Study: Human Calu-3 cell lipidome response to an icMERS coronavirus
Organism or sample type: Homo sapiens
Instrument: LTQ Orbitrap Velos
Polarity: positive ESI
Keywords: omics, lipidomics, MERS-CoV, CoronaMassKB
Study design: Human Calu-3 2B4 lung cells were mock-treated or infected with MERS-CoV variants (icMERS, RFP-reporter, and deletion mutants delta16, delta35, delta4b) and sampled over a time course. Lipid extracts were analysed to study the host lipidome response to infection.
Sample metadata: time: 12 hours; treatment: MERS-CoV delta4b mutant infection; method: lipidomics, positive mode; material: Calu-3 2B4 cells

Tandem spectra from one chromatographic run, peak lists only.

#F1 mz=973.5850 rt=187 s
strong (>30%): 375.1754 431.2273 487.3325
medium (5-30%): 263.0924 319.0764 956.5132 973.5964
weak (<5%): 488.3266 928.7582

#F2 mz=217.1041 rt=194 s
strong (>30%): 155.0604 157.1274 173.0458 199.0087 200.0726
medium (5-30%): 89.0328 98.0510 135.0836 138.0739 156.0992 159.1241 171.1688 172.1422 176.0289 185.0979 187.2169 189.1604
weak (<5%): 109.0701 110.9718 114.9335 133.0985 147.0694 150.9147 170.1508 173.9763 175.0862 181.1938 186.1754

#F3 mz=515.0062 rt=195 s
strong (>30%): 104.9922 186.9955 268.9988

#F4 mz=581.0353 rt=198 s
strong (>30%): 417.2077 432.4614 499.1678 521.3988 523.0096 537.1788 563.2932
medium (5-30%): 236.2532 263.0639 305.2097 333.2903 334.3016 351.3055 352.2724 353.2799 381.3413 409.3324 422.3902 433.2871 443.5372 464.1039 481.4911 498.4308 505.2219 538.3353 548.6466 549.5436 552.0530

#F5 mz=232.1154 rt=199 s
strong (>30%): 232.1158
weak (<5%): 173.0811

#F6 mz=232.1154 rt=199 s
strong (>30%): 173.0156
medium (5-30%): 85.0687 197.1662 200.1514 201.0870 214.2680 215.2176
weak (<5%): 71.0676 155.1931 189.9379 196.0641

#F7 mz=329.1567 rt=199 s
strong (>30%): 255.1205 329.1573
medium (5-30%): 98.9841 123.0417 128.9535 137.0575 181.0836 183.0629 195.0995 197.0786 226.8861
weak (<5%): 125.0209 133.0861 138.0654 164.9206 165.0524 174.9927 176.0654 186.9125 197.1147 237.1092 239.0904 255.1607

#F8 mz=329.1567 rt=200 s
strong (>30%): 197.0095 255.0742
medium (5-30%): 122.9090 136.9388 180.9882 182.9846 195.0324 237.0818 251.1024 252.9672 269.2480 283.1270 284.1498 311.2077 312.2171
weak (<5%): 95.0856 125.0177 138.0056 151.1460 174.9639 177.0101 211.0859 239.0923 247.0648 255.7671 271.1650 282.1528 297.1899

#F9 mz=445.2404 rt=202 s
strong (>30%): 128.9535 181.0836 195.0995 239.1255 253.1413 371.2040 445.2411
medium (5-30%): 123.0413 127.8469 137.0575 137.9341 139.0727 149.0452 151.0734 164.9203 180.8498 183.0625 192.7667 197.0780 234.9205 237.8604 297.1666 306.8512 311.1811 313.1617 341.0167 359.0291 364.8408

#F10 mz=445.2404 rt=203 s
strong (>30%): 195.0592 371.2617 429.0753
medium (5-30%): 137.0678 181.0596 239.1045 253.1219 311.3083 313.1597 341.0260 427.0621 428.0350 436.2120
weak (<5%): 139.0514 139.9169 263.1713 275.9639 297.0105 304.2154 325.1672 359.0825 360.1224 387.2086 400.1427 401.2714 410.0052 418.9639 437.2660

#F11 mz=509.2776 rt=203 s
strong (>30%): 509.2796
medium (5-30%): 453.2168
weak (<5%): 93.1050 116.9384 128.9536 164.9203 181.8805 201.0334 232.8196 266.2778 328.8830 336.1184 342.0705 471.0780 491.4385

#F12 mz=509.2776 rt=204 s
strong (>30%): 446.2286 453.3246 454.3199 491.2017 492.3384
medium (5-30%): 176.0202 218.1053 239.0573 335.2371 356.1075 389.1830 391.8633 397.0427 420.7668 424.0103 437.1222 441.2865 447.0474 450.9670 451.9009 465.1650 467.3460 474.2921 479.3521 487.3203 490.4891 500.4467 505.1223
